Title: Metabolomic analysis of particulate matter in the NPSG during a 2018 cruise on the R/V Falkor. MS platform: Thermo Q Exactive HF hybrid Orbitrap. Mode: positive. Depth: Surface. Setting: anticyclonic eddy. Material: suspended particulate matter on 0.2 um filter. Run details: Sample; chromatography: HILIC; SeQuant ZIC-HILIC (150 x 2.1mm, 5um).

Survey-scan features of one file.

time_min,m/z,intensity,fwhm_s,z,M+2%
9.54,209.987,6.0e5,65,-,-
9.54,211.984,4.1e5,47,-,-
9.55,179.074,2.6e6,18,1,-
9.55,152.983,1.8e6,66,1,-
9.55,245.113,8.8e5,21,1,-
9.55,164.960,5.5e5,63,1,99
9.55,115.958,4.2e5,30,-,-
9.57,198.010,2.6e6,61,1,35
9.57,156.984,1.9e6,48,1,33
9.58,289.929,1.0e6,24,1,57
9.58,287.932,6.0e5,25,1,-
9.60,198.965,4.8e5,7,-,-
9.60,200.962,4.0e5,7,-,-
9.63,258.110,6.3e5,15,1,-
9.67,176.092,6.5e5,13,1,-
9.67,257.990,4.4e5,8,1,84
9.69,182.033,9.4e6,25,1,45
9.69,141.006,2.9e6,19,1,43
9.69,198.997,9.9e5,6,1,55
9.69,159.017,9.0e5,18,1,47
9.69,132.077,5.6e5,19,-,-
9.69,186.028,4.3e5,20,-,-
9.69,200.043,4.1e5,40,-,-
9.70,193.053,2.6e6,12,1,4
9.70,240.023,7.7e5,13,1,51
9.70,93.074,5.0e5,11,-,-
9.70,214.974,4.9e5,6,-,-
9.74,157.074,6.6e5,15,1,-
9.75,123.040,3.2e7,198,1,15
9.75,124.041,4.2e6,198,1,-
9.75,82.014,1.3e6,198,-,-
9.75,155.982,5.7e5,195,-,-
9.77,181.031,4.8e6,180,-,-
9.77,165.067,2.8e6,197,-,-
9.77,183.029,1.3e6,179,-,-
9.77,225.021,9.4e5,179,-,-
9.77,313.000,6.9e5,80,1,29
9.78,269.010,4.2e5,80,-,-
9.80,239.021,8.1e5,81,-,-
9.81,139.018,5.4e6,197,1,-
9.81,199.041,9.3e5,180,-,-
9.83,164.067,2.6e7,198,1,15
9.83,197.008,1.6e6,180,-,-
9.83,209.048,1.2e6,19,1,4
9.95,147.076,4.0e6,14,1,-
9.95,138.091,3.1e6,466,-,-
9.95,130.050,2.4e6,15,1,-
9.95,84.045,5.7e5,15,-,-
9.96,171.113,4.9e5,203,1,-
9.96,286.113,4.7e5,14,-,-
9.98,152.071,7.6e5,429,-,-
9.99,118.065,4.2e5,613,-,-
10.05,62.061,6.5e6,70,1,-
10.05,333.129,1.2e6,14,1,-
10.05,312.040,7.0e5,62,-,-
10.07,372.190,5.8e5,13,-,-
10.18,90.055,4.2e5,15,-,-
10.27,104.071,9.2e5,37,-,-
10.42,309.041,4.1e5,86,-,-
10.64,367.094,9.7e5,78,-,-
10.64,353.055,4.3e5,28,1,-
10.85,148.060,1.4e6,14,1,-
10.94,142.052,6.9e5,182,-,-
11.02,128.954,3.8e7,5,-,-
11.02,62.982,4.9e6,5,-,-
11.02,122.006,3.0e6,4,1,13
11.02,120.972,2.5e6,4,-,-
11.02,87.092,1.3e6,4,-,-
11.02,64.016,1.2e6,4,-,-
11.02,163.033,5.9e5,4,-,-
11.02,101.071,5.7e5,4,-,-
11.02,89.071,5.0e5,4,-,-
11.02,97.076,4.5e5,4,-,-
11.02,75.056,4.5e5,4,-,-
11.02,98.072,4.5e5,4,-,-
11.02,137.984,4.3e5,4,-,-
11.10,141.051,5.3e6,198,-,-
11.10,143.048,8.1e5,181,-,-
11.14,128.954,5.3e5,4,-,-
11.25,128.954,6.7e6,4,-,-
11.25,120.972,1.3e6,4,-,-
11.25,64.016,6.6e5,5,-,-
11.29,180.044,1.2e6,198,-,-
11.47,97.065,7.4e5,578,-,-
11.49,128.954,1.6e6,4,-,-
11.59,128.954,6.1e6,4,-,-
11.59,111.081,6.1e5,487,-,-
11.59,100.076,4.8e5,651,-,-
11.61,353.936,1.1e6,352,-,-
11.65,128.954,7.5e6,3,-,-
11.65,62.982,1.9e6,4,-,-
11.65,120.973,1.1e6,3,-,-
11.65,64.016,5.3e5,5,-,-
11.70,296.046,9.9e5,183,-,-
11.76,182.077,4.1e5,181,-,-
11.85,128.954,6.3e6,3,-,-
11.85,62.982,1.5e6,5,-,-
11.85,120.973,9.3e5,4,-,-
11.92,128.954,2.7e6,4,-,-
11.92,120.973,6.4e5,4,-,-
12.02,312.041,5.8e5,85,-,-
12.05,169.086,6.3e5,578,-,-
12.06,128.954,5.6e5,4,-,-
12.17,62.061,5.3e6,88,-,-
12.23,128.954,3.3e6,5,-,-
12.23,62.982,1.3e6,5,-,-
12.23,120.973,1.1e6,5,-,-
12.33,128.954,8.6e5,4,-,-
12.33,100.025,7.3e5,197,-,-
12.33,62.982,4.7e5,5,-,-
12.33,120.973,4.0e5,4,-,-
12.39,97.992,2.8e6,197,-,-
12.41,166.046,9.5e5,198,-,-
12.41,151.035,6.1e5,197,-,-
12.54,95.086,4.5e5,539,-,-
12.69,128.954,4.4e7,3,-,-
12.69,186.944,4.8e6,6,-,-
12.69,118.087,2.4e6,632,-,-
12.69,87.092,1.5e6,3,-,-
12.69,111.092,8.7e5,4,-,-
12.69,97.077,7.1e5,4,-,-
12.69,124.087,6.1e5,34,-,-
12.69,101.071,6.0e5,3,-,-
12.69,98.072,6.0e5,4,-,-
12.69,113.071,5.4e5,4,-,-
12.69,113.108,5.2e5,5,-,-
12.69,140.082,4.6e5,3,-,-
12.69,131.082,4.5e5,3,-,-
12.69,99.056,4.1e5,4,-,-
12.69,272.970,4.1e5,3,-,-
12.69,127.087,3.9e5,3,-,-
12.69,75.056,3.9e5,5,-,-
12.71,62.982,4.4e6,3,-,-
12.71,122.007,3.4e6,3,1,15
12.71,120.973,2.8e6,3,-,-
12.71,64.016,1.2e6,3,-,-
12.71,163.033,7.7e5,4,-,-
12.71,137.984,6.4e5,3,-,-
12.71,89.071,5.4e5,3,-,-
12.82,128.954,8.8e6,4,-,-
12.82,120.973,5.7e5,4,-,-
12.82,62.982,5.5e5,5,-,-
12.82,87.092,3.9e5,4,-,-
12.94,224.979,5.5e5,5,-,-
12.95,212.095,1.2e6,287,-,-
12.95,338.342,7.3e5,128,1,-
12.97,292.014,4.9e5,66,-,-
13.00,144.982,3.3e6,635,-,-
13.04,204.995,8.9e5,62,-,-
13.10,478.010,4.4e6,25,1,18
13.10,317.991,3.4e6,38,-,-
13.10,393.955,2.1e6,33,1,-
13.10,294.975,1.3e6,37,-,-
13.10,333.968,1.1e6,37,-,-
13.10,407.936,7.1e5,29,-,-
13.10,262.034,5.2e5,49,1,-
13.12,133.028,1.9e7,31,-,-
13.12,248.022,1.1e7,27,-,-
13.12,465.926,1.1e7,31,-,-
13.12,363.015,5.7e6,25,-,-
13.12,593.003,4.2e6,24,1,26
13.12,580.920,4.1e6,28,-,-
13.12,695.914,3.7e6,26,1,46
13.12,467.922,3.4e6,31,-,-
13.12,707.997,2.7e6,23,1,29
13.12,230.995,2.5e6,26,-,-
13.12,810.908,1.6e6,24,1,-
13.12,582.916,1.5e6,28,1,-
13.12,822.991,1.3e6,19,1,33
13.12,250.018,1.1e6,27,-,-
13.12,368.942,9.1e5,31,-,-
13.12,365.011,7.4e5,25,-,-
13.12,367.958,7.3e5,30,1,23
13.12,711.891,6.3e5,25,-,-
13.12,575.977,4.8e5,21,-,-
13.13,367.971,4.0e5,29,-,-
13.15,135.024,1.0e6,28,-,-
13.15,94.546,5.0e5,40,-,-
13.16,596.897,7.9e5,28,-,-
13.16,812.905,7.0e5,26,-,-
13.16,293.991,5.6e5,35,-,-
13.16,114.559,4.3e5,67,-,-
13.17,94.046,4.4e6,732,1,-
13.17,581.920,7.0e5,28,-,-
13.19,319.988,7.2e5,38,-,-
13.19,460.983,3.9e5,18,-,-
13.21,391.958,7.9e6,34,1,-
13.21,466.926,1.8e6,29,-,-
13.21,366.909,1.6e6,35,-,-
13.21,481.903,1.3e6,29,-,-
13.21,95.044,6.4e5,409,-,-
13.21,318.992,5.9e5,38,-,-
13.22,350.932,3.1e6,35,1,26
13.22,265.003,1.7e6,65,-,-
13.22,494.869,1.1e6,34,1,49
13.24,276.964,5.3e6,40,1,22
13.24,448.899,4.5e5,31,1,32
13.25,221.008,2.0e6,59,1,19
13.25,292.942,1.8e6,38,-,-
13.25,218.975,1.1e6,61,1,-
